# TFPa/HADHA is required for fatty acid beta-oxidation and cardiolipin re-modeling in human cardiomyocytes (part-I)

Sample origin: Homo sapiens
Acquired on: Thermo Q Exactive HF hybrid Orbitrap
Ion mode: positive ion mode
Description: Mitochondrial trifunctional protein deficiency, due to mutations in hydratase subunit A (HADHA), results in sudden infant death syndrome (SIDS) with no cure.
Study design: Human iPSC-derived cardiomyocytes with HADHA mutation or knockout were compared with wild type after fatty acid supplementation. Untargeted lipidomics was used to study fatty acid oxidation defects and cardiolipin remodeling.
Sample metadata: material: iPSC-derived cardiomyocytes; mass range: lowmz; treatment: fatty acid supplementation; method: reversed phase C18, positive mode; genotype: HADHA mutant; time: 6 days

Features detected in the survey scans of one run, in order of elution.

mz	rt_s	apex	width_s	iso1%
757.5923	379	5.8e5	5	21
435.3218	379	2.8e5	8	-
800.6396	379	2.2e5	4	-
415.2115	379	1.7e5	7	-
537.3950	379	1.6e5	4	-
353.2517	379	1.6e5	7	-
450.3579	379	1.6e5	6	-
636.5562	379	1.9e6	5	40
641.5115	379	1.6e6	4	45
664.5889	379	3.1e5	4	38
750.5586	379	2.8e5	9	71
464.3734	379	2.7e5	9	-
657.4853	379	1.9e5	4	-
216.9227	379	1.9e5	3	-
663.5670	379	1.9e5	3	-
579.2929	379	1.7e5	4	-
323.1966	379	3.7e5	9	27
211.1935	379	2.7e5	6	-
214.1088	379	2.5e5	12	-
217.9676	379	2.0e5	8	-
338.3418	379	1.9e5	5	-
214.1017	380	8.5e5	11	-
214.0739	380	3.9e5	12	-
130.1647	380	2.2e5	8	-
130.1640	380	2.1e5	12	-
124.0870	381	4.0e5	50	-
437.3455	381	2.9e5	8	-
797.5868	381	2.5e5	5	-
153.1386	381	1.6e5	5	-
770.6035	382	1.8e6	4	49
802.5721	382	1.7e6	5	53
862.6296	382	1.5e6	4	47
866.6638	382	7.0e5	9	51
824.5541	382	4.8e5	10	51
810.5984	382	1.7e5	2	-
187.1521	382	1.6e5	3	-
777.5597	382	1.1e6	5	-
1156.7690	382	7.2e5	4	68
1134.7868	382	2.8e5	4	-
568.5768	383	1.0e6	5	-
